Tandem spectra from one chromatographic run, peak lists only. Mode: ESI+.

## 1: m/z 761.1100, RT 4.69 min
404.0543;5%
402.0485;5%
298.0547;6%
288.1245;6%
287.1277;5%
280.3317;6%
271.1202;14%
270.1191;21%
269.1131;100%
268.8714;5%
217.7576;5%
206.9262;7%
205.1806;5%
171.0032;6%

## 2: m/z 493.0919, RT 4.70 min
380.2438;8%
316.1087;8%
250.1763;100%
248.1647;8%
247.1329;31%
218.8692;8%
201.1298;12%
185.0863;7%
174.0967;26%
173.0973;59%
168.0101;7%
158.0736;8%
155.0938;8%
145.1010;28%

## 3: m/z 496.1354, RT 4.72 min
365.1332;15%
355.9914;20%
304.1192;23%
268.1834;16%
267.1609;12%
252.0300;17%
251.1730;17%
250.1771;100%
219.0107;13%
193.0441;17%
170.8524;12%
167.0547;17%
158.9695;14%
156.9833;24%

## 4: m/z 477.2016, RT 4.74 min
475.3141;19%
434.2931;15%
330.0166;22%
322.0602;28%
318.8607;20%
313.1540;13%
308.0329;18%
304.1678;19%
256.9991;16%
252.1880;17%
251.1827;38%
250.1784;100%
134.9906;23%
107.9676;20%

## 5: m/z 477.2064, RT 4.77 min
463.2293;14%
432.3459;16%
393.9014;17%
336.9074;15%
251.1785;16%
250.1777;100%
221.2046;20%
213.8313;16%
171.9807;13%
158.9620;14%
146.0753;15%
142.9316;16%
135.0022;14%
120.0597;15%

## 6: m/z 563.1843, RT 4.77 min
547.1871;68%
528.6771;53%
443.8138;65%
424.9124;75%
370.4539;71%
337.1084;85%
336.2465;53%
335.2473;100%
334.2204;63%
294.9670;54%
250.1661;60%
240.8484;53%
220.9442;65%
189.0747;68%

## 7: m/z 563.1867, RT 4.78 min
519.3191;77%
433.1282;98%
417.2831;98%
415.1311;82%
377.2497;75%
341.8240;86%
339.9389;100%
289.6823;100%
288.9240;95%
251.1712;89%
250.9378;82%
247.1625;80%
214.9415;75%
205.8568;73%

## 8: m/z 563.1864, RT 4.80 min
553.5137;74%
530.1060;64%
510.7061;67%
492.6790;61%
489.9570;61%
489.1644;64%
487.3151;74%
472.9783;67%
463.7221;83%
344.0466;74%
335.8671;100%
250.1755;61%
183.1207;70%
126.0625;85%

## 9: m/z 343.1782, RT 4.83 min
299.1796;12%
252.9377;10%
252.0395;14%
241.9493;5%
241.2336;19%
240.8639;5%
240.2316;100%
228.9258;10%
192.1161;11%
183.1851;11%
136.1563;14%
132.8647;11%
128.9527;11%
109.1018;9%

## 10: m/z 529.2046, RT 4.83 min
527.2504;40%
482.3930;33%
424.3589;23%
352.8366;30%
343.2498;57%
342.2697;23%
338.1873;28%
290.9101;19%
272.1286;35%
250.2889;16%
250.1790;36%
210.9944;26%
141.1432;32%
140.1453;100%

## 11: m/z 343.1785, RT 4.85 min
255.7847;18%
246.9212;19%
241.2345;43%
240.2679;19%
240.2284;100%
213.0490;26%
203.0593;16%
184.1722;21%
183.1768;36%
165.1641;17%
123.1123;23%
105.0325;19%
100.9986;17%
95.0866;43%

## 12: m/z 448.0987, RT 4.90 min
396.8736;58%
389.1680;47%
364.0198;53%
358.1540;100%
343.1318;54%
315.8436;50%
266.1372;50%
250.1787;49%
225.1562;56%
214.0963;46%
213.0913;80%
189.0963;48%
170.0713;53%
121.0650;42%

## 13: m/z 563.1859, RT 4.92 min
561.3654;100%
560.2999;33%
461.4918;39%
451.2155;36%
445.1523;28%
395.7284;29%
338.3409;29%
292.9401;29%
282.9136;27%
214.9124;38%
207.0723;32%
199.1448;46%
148.0012;36%
134.1180;31%

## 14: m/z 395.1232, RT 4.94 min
307.1701;50%
279.1733;48%
269.2077;47%
215.1825;53%
207.1160;47%
200.1545;57%
199.1483;82%
185.1304;80%
171.1211;100%
157.0999;67%
145.1021;79%
144.0904;69%
143.0848;53%
119.0847;55%

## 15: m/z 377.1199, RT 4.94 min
305.0744;36%
249.1660;40%
239.1803;36%
237.1623;35%
208.1334;37%
201.1615;33%
199.1481;70%
197.1341;66%
171.1144;46%
163.0734;44%
157.0971;100%
133.0970;63%
131.0790;45%
123.0461;40%

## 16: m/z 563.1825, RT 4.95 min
561.4271;29%
561.3615;100%
557.6701;27%
501.8615;26%
493.2710;25%
421.4323;35%
404.9992;32%
363.8982;27%
333.1987;35%
314.0351;25%
250.9158;28%
228.1254;27%
203.1445;33%
173.9622;38%

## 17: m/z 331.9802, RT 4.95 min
329.3156;55%
318.0684;61%
317.0685;83%
316.0557;51%
314.0703;67%
304.1139;67%
303.0857;54%
290.0653;53%
274.0740;100%
267.9324;55%
245.9718;70%
191.0665;62%
165.9786;53%
123.1234;61%

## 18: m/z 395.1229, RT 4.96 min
255.1710;42%
239.1773;48%
209.1272;42%
199.1467;100%
198.1378;46%
193.1023;50%
173.1335;43%
172.0904;47%
169.0984;49%
157.1049;84%
153.1247;57%
144.1167;44%
143.0769;52%
109.0644;47%

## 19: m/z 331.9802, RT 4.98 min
317.0634;100%
307.0837;41%
304.1020;90%
302.0923;46%
290.8999;48%
286.8778;58%
276.0984;97%
275.0883;46%
247.0938;42%
246.0874;61%
244.0778;48%
217.0887;42%
216.0870;46%
204.0818;50%

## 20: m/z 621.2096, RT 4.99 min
613.8340;62%
604.8190;72%
539.4168;72%
526.0995;61%
504.7596;67%
372.0033;62%
366.8696;62%
332.9701;93%
315.1013;67%
309.9713;67%
247.9110;59%
158.9671;75%
141.0959;100%
110.0330;66%

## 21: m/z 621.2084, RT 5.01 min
618.9482;73%
576.0698;73%
560.0698;65%
539.3751;62%
530.9999;65%
459.5400;91%
449.8089;62%
435.1563;65%
338.9307;76%
330.9466;89%
327.8797;69%
317.0969;67%
217.0447;85%
115.0771;100%

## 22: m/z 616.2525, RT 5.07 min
603.4339;66%
591.1037;82%
579.3654;75%
563.3760;71%
556.3123;75%
501.1881;62%
445.9965;100%
279.1532;75%
214.1223;100%
184.0506;79%
175.1296;80%
171.0110;88%
167.0752;75%
106.0630;82%

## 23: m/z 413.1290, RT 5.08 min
359.2391;56%
227.1754;50%
208.1229;41%
184.1155;41%
183.1284;39%
171.1363;59%
171.1153;65%
169.1034;45%
163.0810;40%
157.1028;100%
142.0928;44%
141.0793;42%
131.0881;39%
121.1000;40%

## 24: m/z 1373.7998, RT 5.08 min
1224.7638;25%
1122.9194;25%
1087.4099;21%
962.4600;19%
944.0010;61%
742.1220;24%
538.2502;25%
472.2693;21%
471.2781;46%
455.2668;32%
454.2628;32%
453.2605;100%
239.1340;25%
222.1172;28%

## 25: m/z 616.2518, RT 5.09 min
614.0753;85%
565.0829;69%
555.2614;76%
533.1757;76%
508.2754;74%
453.2470;78%
442.8499;98%
425.0600;85%
386.8193;69%
358.8094;69%
197.0773;100%
187.0845;80%
185.1350;72%
95.0464;76%

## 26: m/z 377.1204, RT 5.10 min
235.1161;69%
227.1794;77%
199.1454;100%
197.1304;80%
187.1581;49%
183.1688;57%
180.1056;47%
169.1008;66%
163.0785;88%
157.1004;75%
131.0836;49%
121.1088;52%
119.0478;48%
117.0691;48%

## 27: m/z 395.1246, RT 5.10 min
239.1870;35%
227.1720;72%
199.1481;100%
197.1275;68%
185.1319;59%
183.1150;49%
173.1369;46%
171.1169;35%
163.0752;44%
159.1194;67%
157.1019;61%
149.0296;33%
145.1038;64%
131.0904;38%

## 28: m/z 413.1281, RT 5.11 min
395.2890;84%
377.2488;68%
359.2318;97%
281.2355;62%
253.1951;91%
232.1258;63%
227.1807;99%
225.1668;97%
194.1240;67%
181.0952;100%
159.1157;78%
157.1040;86%
143.0887;76%
131.0838;63%

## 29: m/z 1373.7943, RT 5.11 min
1060.7325;24%
982.6257;26%
946.0018;39%
944.9705;22%
943.9967;35%
846.0768;31%
834.3886;27%
472.2731;32%
471.2538;32%
458.2565;25%
454.2670;55%
453.2603;100%
295.1003;26%
265.2255;21%

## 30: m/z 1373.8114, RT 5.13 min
1026.6108;26%
945.0347;26%
943.9797;24%
750.8332;25%
623.7866;27%
471.2707;24%
455.3147;26%
454.2567;67%
453.5012;27%
453.2566;100%
402.2720;27%
400.0636;26%
337.2069;27%
120.9883;23%

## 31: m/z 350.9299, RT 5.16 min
331.0081;42%
305.0449;52%
279.0703;34%
279.0437;36%
275.0340;100%
270.0052;45%
263.0648;48%
250.1787;52%
248.0457;42%
247.0383;97%
222.1499;38%
187.9540;49%
176.0713;44%
126.1407;47%

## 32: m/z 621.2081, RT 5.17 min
619.4080;100%
611.6907;51%
565.1147;79%
532.2146;50%
488.6846;44%
474.5681;60%
456.8474;44%
436.1948;53%
386.7685;44%
375.1768;51%
346.9914;64%
337.1193;44%
302.2339;58%
200.9915;69%

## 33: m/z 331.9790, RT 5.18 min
318.0865;93%
302.0748;66%
290.0664;75%
288.0756;71%
274.0818;73%
259.0612;63%
254.1228;76%
246.0998;68%
244.0780;63%
242.0731;73%
230.0533;61%
212.9213;71%
146.8729;63%
112.9562;100%

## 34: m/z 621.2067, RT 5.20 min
619.3978;100%
575.1809;47%
573.1619;41%
554.4031;60%
500.5465;40%
496.9507;51%
453.2721;42%
372.8862;41%
367.9028;37%
315.1467;45%
307.0065;51%
293.9456;40%
153.1023;48%
128.9547;39%

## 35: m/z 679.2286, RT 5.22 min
669.0671;53%
588.0833;80%
572.1065;78%
454.8244;56%
437.1802;69%
427.9741;55%
394.9802;60%
337.1081;64%
334.0056;56%
258.0049;49%
251.1017;55%
212.1783;100%
209.9374;56%
135.0668;62%

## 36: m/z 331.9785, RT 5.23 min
318.0756;55%
316.0485;55%
302.0815;53%
289.0762;47%
274.0873;100%
268.2712;48%
264.2183;46%
256.0840;38%
246.0872;49%
218.1131;41%
207.0751;41%
172.8613;47%
151.9864;41%
101.9972;48%

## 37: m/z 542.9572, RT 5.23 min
517.1758;51%
450.1716;48%
433.2290;54%
420.2113;46%
401.2108;74%
395.4867;100%
368.9650;48%
368.0251;53%
343.0172;58%
331.2287;40%
309.9569;41%
261.0284;41%
243.1424;58%
240.9965;41%

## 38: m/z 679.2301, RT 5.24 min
672.4390;81%
660.4573;73%
584.8065;84%
565.1396;68%
547.0244;73%
540.6749;100%
515.3585;76%
509.8296;87%
445.7911;76%
371.0634;74%
354.2363;74%
307.0523;84%
272.0597;89%
221.8861;81%

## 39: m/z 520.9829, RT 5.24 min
490.9137;75%
447.2884;46%
433.8832;68%
424.4779;100%
407.8925;52%
405.0034;65%
321.9247;51%
314.2751;54%
307.0593;73%
291.2327;43%
260.9258;65%
258.8755;48%
239.9413;56%
96.0933;84%

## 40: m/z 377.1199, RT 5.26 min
307.1732;40%
227.1852;29%
199.1478;89%
197.1362;33%
185.1307;40%
184.1243;65%
180.0894;42%
171.1149;100%
159.1148;56%
157.1041;63%
155.0835;45%
147.1141;29%
144.0889;32%
142.0796;39%

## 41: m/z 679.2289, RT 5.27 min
654.8279;76%
557.1208;75%
478.2175;92%
461.3212;71%
409.1517;73%
370.0778;86%
316.1339;100%
310.9147;86%
265.1772;78%
250.1751;83%
249.1191;75%
205.0811;85%
204.2355;71%
117.0908;75%

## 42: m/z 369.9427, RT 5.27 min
349.1565;24%
327.0984;26%
270.2704;32%
269.2668;20%
268.2626;100%
268.1640;13%
260.9677;31%
256.9355;28%
253.9613;28%
201.0820;32%
175.0745;31%
165.1286;33%
155.9950;31%
149.8960;19%

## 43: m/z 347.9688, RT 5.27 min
346.0782;20%
333.0630;100%
320.0929;24%
318.0804;21%
306.0700;24%
305.0682;95%
303.0515;30%
290.0850;26%
277.0667;24%
275.0587;20%
259.0600;21%
255.0408;19%
249.0720;23%
143.0865;21%

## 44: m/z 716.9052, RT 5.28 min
687.1088;10%
566.1451;13%
515.2277;10%
449.3998;12%
371.0656;12%
370.0658;100%
335.3022;13%
288.0995;11%
286.1300;10%
213.1655;10%
211.9960;11%
156.9460;9%
124.8899;11%
117.0735;10%

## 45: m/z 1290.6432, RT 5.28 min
960.1656;20%
866.1509;20%
726.1072;20%
512.2368;18%
471.2617;19%
454.2653;20%
453.2589;66%
388.0655;21%
373.2560;20%
371.0671;33%
370.1210;29%
370.0705;100%
353.6972;20%
176.0423;20%

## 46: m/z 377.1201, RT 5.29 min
227.1757;43%
199.1485;100%
197.1321;39%
185.1332;67%
171.1159;37%
170.1073;38%
163.0725;30%
157.1006;63%
156.0927;37%
155.0846;46%
145.1008;32%
143.0852;35%
142.0797;52%
133.1003;47%

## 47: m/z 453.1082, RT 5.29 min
409.0305;63%
396.1838;64%
378.1355;53%
371.2089;75%
364.1183;73%
334.0130;66%
317.6570;71%
291.2325;100%
287.0158;54%
270.1359;53%
260.7071;71%
224.1567;85%
221.9630;58%
123.0748;71%

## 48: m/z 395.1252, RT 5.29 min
307.1702;39%
227.1779;30%
200.1511;29%
199.1486;100%
197.1325;48%
185.1299;48%
183.1186;31%
171.1163;61%
170.1057;38%
159.1157;49%
157.1014;85%
156.0908;45%
145.1010;48%
143.0859;59%

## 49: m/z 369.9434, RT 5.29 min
342.0743;14%
304.1017;19%
276.1719;12%
271.8002;6%
271.1050;6%
269.2660;8%
268.2974;15%
268.2618;100%
250.9063;17%
245.0362;19%
242.9657;15%
157.1055;22%
136.8189;7%
102.9623;21%

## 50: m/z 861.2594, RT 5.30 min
803.1021;23%
382.2491;27%
379.2432;29%
378.2514;23%
377.2433;100%
376.9521;25%
359.2306;24%
348.1416;33%
303.2485;23%
283.1859;28%
253.1877;25%
199.1463;29%
185.1350;30%
173.1389;42%

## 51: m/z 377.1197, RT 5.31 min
201.1663;65%
199.1449;61%
196.0866;54%
185.1390;58%
183.1174;60%
180.0922;59%
171.1181;64%
170.1104;67%
159.1240;55%
157.1000;100%
143.0848;75%
142.0738;100%
135.0807;60%
133.0996;96%

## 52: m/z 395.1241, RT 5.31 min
251.1364;66%
227.1787;59%
200.1523;47%
199.1449;100%
185.1311;60%
184.1188;41%
171.1160;48%
163.0732;37%
157.0989;49%
156.1017;57%
145.1030;43%
143.0855;52%
119.0781;39%
117.0690;40%

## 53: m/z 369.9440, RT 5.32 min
359.2392;32%
349.2006;42%
342.0741;41%
319.1733;48%
284.1467;34%
269.2607;100%
268.2625;71%
209.1423;40%
191.0305;33%
169.9274;29%

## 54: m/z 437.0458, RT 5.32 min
414.2920;34%
389.1163;39%
378.9407;30%
367.8647;66%
338.0625;33%
303.1186;100%
287.9943;41%
281.0218;39%
261.1023;62%
258.9969;48%
254.8338;69%
229.1123;26%
229.0912;43%
173.0733;80%

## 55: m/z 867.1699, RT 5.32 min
537.3981;10%
494.0578;10%
479.2139;12%
455.1629;31%
454.1691;38%
453.1659;88%
439.2216;12%
438.1971;28%
437.1913;100%
435.9243;10%
413.2596;13%
404.1342;12%
329.6621;14%
313.1326;10%

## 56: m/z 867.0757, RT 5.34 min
456.1747;7%
455.1657;17%
454.1694;26%
453.1640;100%
438.1980;6%
437.1893;20%

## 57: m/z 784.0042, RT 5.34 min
632.9401;12%
581.9363;10%
528.7457;10%
477.8733;12%
438.1980;48%
437.1923;100%
437.1139;13%
422.8227;10%
417.7103;11%
388.9007;11%
378.7435;14%
370.8026;11%
239.0202;14%
226.9665;15%

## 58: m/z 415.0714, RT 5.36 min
135.0814;12%
120.0909;11%
119.0863;100%
117.0718;7%
107.0848;10%
105.0717;6%
104.0601;6%

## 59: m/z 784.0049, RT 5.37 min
782.4474;35%
781.5069;24%
629.3605;31%
457.1881;28%
439.2075;42%
438.2410;24%
438.1975;40%
437.1888;100%
404.2789;40%
373.2059;26%
370.0482;26%
303.1171;28%
233.9185;28%
167.1938;26%

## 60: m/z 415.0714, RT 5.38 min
287.1779;5%
162.0939;5%
135.0808;17%
133.1012;6%
133.0687;11%
120.0877;13%
119.0860;100%
117.0716;7%
116.0583;5%
115.0526;5%
108.0897;8%
107.0855;5%
104.0608;5%
103.0545;6%

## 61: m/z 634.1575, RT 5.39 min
480.7625;46%
438.1993;34%
437.3014;27%
437.1936;100%
435.8666;33%
422.8720;38%
391.9250;31%
366.0390;37%
334.6901;37%
312.1898;40%
289.1848;37%
210.9858;26%
148.1829;28%
107.9676;36%

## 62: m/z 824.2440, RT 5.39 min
808.0794;36%
681.9637;25%
658.0963;29%
579.1265;27%
574.1369;27%
534.9930;31%
525.1002;31%
469.8109;23%
468.8839;25%
438.1811;29%
437.1911;100%
410.3078;28%
343.0470;27%
310.8690;24%

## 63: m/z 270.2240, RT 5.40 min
268.1995;11%
252.1372;34%
174.9926;31%
169.0128;18%
158.1919;100%
156.1763;31%
152.9990;44%
147.0921;63%
138.9573;24%
135.8544;51%
133.0597;42%
120.0967;14%
95.0911;55%

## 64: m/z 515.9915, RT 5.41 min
411.1947;19%
369.0147;17%
333.0880;19%
332.0913;100%
318.0715;22%
304.0947;41%
267.7984;17%
253.9196;23%
252.9691;19%
250.1848;19%
207.1123;21%
181.0657;17%
172.1294;17%
169.0645;19%

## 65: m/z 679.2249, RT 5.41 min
677.4536;100%
585.1284;51%
477.9687;51%
465.1501;51%
454.8966;60%
439.1883;57%
437.2135;54%
437.1795;52%
430.0064;57%
422.4378;61%
416.4744;58%
373.9324;65%
331.1635;65%
284.8887;58%

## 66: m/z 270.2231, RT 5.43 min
158.1888;100%
157.0580;28%
156.1735;16%
145.0595;23%
134.9466;19%
133.0735;17%
133.0298;17%
130.0034;5%
128.9887;24%
107.0863;18%
105.0713;21%

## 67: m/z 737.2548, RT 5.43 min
716.3089;100%
697.7865;68%
642.2520;84%
614.4302;71%
560.2296;70%
524.1196;66%
511.1241;75%
474.1733;73%
456.7493;70%
453.1706;66%
406.2256;70%
330.9282;77%
298.8593;66%
133.1171;84%

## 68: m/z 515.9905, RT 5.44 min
403.2346;52%
332.0912;100%
322.0500;55%
306.1075;43%
304.0843;57%
295.0284;49%
273.0583;62%
270.1419;45%
264.3283;45%
257.1584;45%
236.9905;44%
233.0332;49%
196.0741;62%
143.9040;43%

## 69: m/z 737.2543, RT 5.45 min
670.4068;74%
584.8495;72%
578.7575;74%
555.2335;74%
542.8334;70%
360.8709;68%
341.8315;84%
314.8716;68%
261.8524;100%
256.8778;74%
225.0307;80%
201.0875;84%
156.9459;80%
133.0850;96%

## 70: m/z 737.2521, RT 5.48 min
735.6519;70%
728.7047;67%
714.4410;67%
695.4600;85%
679.6059;100%
636.7815;69%
628.0078;89%
614.1495;67%
587.9245;83%
556.8809;67%
469.1510;70%
389.2463;83%
387.8889;87%
291.2292;70%

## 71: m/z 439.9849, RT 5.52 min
196.0691;12%
195.0651;100%
152.0470;16%
139.0762;11%
124.0524;4%

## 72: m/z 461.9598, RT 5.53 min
392.1812;26%
373.1212;25%
341.2395;27%
307.0241;41%
292.0077;29%
259.9366;26%
258.9300;30%
254.0309;28%
252.0259;100%
222.9101;28%
197.0831;40%
196.0674;30%
166.9622;30%
109.0977;28%

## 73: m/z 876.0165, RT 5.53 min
463.1136;7%
462.1237;13%
447.0882;4%
441.1307;5%
440.1304;26%
439.1952;5%
438.1929;31%
437.1923;100%
424.1622;4%
303.1221;5%
195.0653;22%

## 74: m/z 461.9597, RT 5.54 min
448.0974;26%
447.0972;34%
301.0316;24%
273.1674;19%
260.9744;26%
253.0312;23%
252.0278;100%
244.0843;19%
241.1701;17%
235.8924;23%
195.0644;29%
167.0601;21%
156.0498;23%
154.0153;19%

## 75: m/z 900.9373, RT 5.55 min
480.1239;10%
464.1211;5%
463.1188;29%
462.1154;100%
252.0268;10%

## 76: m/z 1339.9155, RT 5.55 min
480.1252;12%
464.1202;5%
463.1198;22%
462.1160;100%

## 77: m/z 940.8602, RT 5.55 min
522.0617;53%
521.0631;34%
520.0670;86%
489.0435;32%
477.0533;50%
462.1129;25%
460.0172;25%
459.0368;34%
432.0483;31%
321.9752;28%
319.9717;69%
311.9761;86%
309.9767;100%
195.0626;27%

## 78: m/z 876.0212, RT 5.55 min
441.1361;10%
440.1338;83%
437.1943;16%
196.0687;7%
195.0658;100%

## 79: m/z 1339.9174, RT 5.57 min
480.1271;12%
464.1215;4%
463.1198;29%
462.1167;100%

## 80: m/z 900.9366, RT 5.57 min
481.1263;4%
480.1270;11%
464.1194;6%
463.1200;40%
462.1154;100%
447.0949;5%
252.0262;15%
195.0642;4%

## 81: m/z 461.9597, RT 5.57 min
459.3106;15%
432.0696;15%
407.2543;13%
391.1342;15%
377.8618;16%
373.1258;14%
281.2162;14%
253.0296;31%
252.0271;100%
232.2022;16%
196.0713;14%
195.0880;17%
195.0665;17%
122.0373;26%

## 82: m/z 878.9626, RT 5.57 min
442.1346;5%
441.1401;17%
440.1337;90%
437.1935;8%
197.0693;5%
196.0691;20%
195.0656;100%
167.0751;4%

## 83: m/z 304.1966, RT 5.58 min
230.9150;29%
225.9787;37%
225.0551;35%
214.2452;33%
213.2443;31%
212.2369;100%
173.1000;24%
152.0261;38%
127.8456;39%

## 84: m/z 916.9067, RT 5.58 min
789.9919;57%
677.9857;28%
617.1880;22%
565.9631;36%
478.0928;100%
475.2979;22%
473.2737;23%
462.1158;30%
451.9821;24%
381.2935;22%
342.7934;24%
340.3546;24%
236.9636;25%
163.0510;26%

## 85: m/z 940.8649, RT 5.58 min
522.0674;100%
521.0620;26%
520.0662;95%
502.0537;49%
479.0422;27%
477.0481;45%
462.1118;25%
459.0359;70%
434.0549;24%
319.9726;48%
311.9757;34%
309.9783;88%
291.9640;25%
195.0650;61%

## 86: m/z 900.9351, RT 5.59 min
621.7745;5%
555.7784;6%
481.1223;10%
480.1207;20%
464.1471;7%
464.1116;6%
463.1168;28%
462.1172;100%
447.0863;8%
370.8529;5%
329.6556;5%
252.0263;24%
224.0290;5%
149.9472;5%

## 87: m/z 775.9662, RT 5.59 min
668.7391;15%
574.4189;14%
473.8579;12%
464.1212;16%
463.1247;49%
462.1158;84%
458.8923;15%
339.0685;12%
338.8802;12%
338.1081;37%
337.1503;13%
337.1020;100%
239.8860;15%
129.9855;12%

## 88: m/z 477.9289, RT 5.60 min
476.3184;26%
475.3137;100%
462.1169;25%
428.9432;28%
397.1715;27%
393.2189;25%
308.8688;38%
282.7868;9%
242.9072;27%
237.8988;25%
212.1005;30%
145.1053;29%
145.0214;26%
121.9867;34%

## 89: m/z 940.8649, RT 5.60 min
549.1077;52%
520.0655;100%
513.7878;45%
504.0449;50%
487.0434;58%
477.0616;48%
459.0363;73%
447.4108;45%
321.9730;42%
319.9749;57%
311.9799;48%
310.9697;40%
309.9712;56%
248.0256;60%

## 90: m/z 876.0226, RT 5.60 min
809.5292;22%
789.0871;16%
727.1162;16%
662.8436;18%
562.8624;18%
480.1391;16%
463.1163;18%
462.1054;16%
438.1967;36%
437.1884;100%
432.1354;20%
356.8899;22%
195.0681;22%
160.0229;22%

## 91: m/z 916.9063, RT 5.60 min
789.9894;41%
677.9725;100%
565.9507;58%
510.8642;39%
478.0848;42%
451.9817;36%
437.1982;36%
350.9739;80%
341.9424;62%
321.9250;38%
288.9347;35%
283.1317;35%
216.9160;43%
134.9793;53%

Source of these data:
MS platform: maXis
Material: 3-Methoxy-dictamnine-4-(2,3,4-trimethoxy)-benzoic acid
Extract: methanol
Method: Bruker maXis qTOF, C18, positive ESI, data-dependent MS/MS
Run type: standard
Study: Pretwick Phytochemical Library (NIH)
Repository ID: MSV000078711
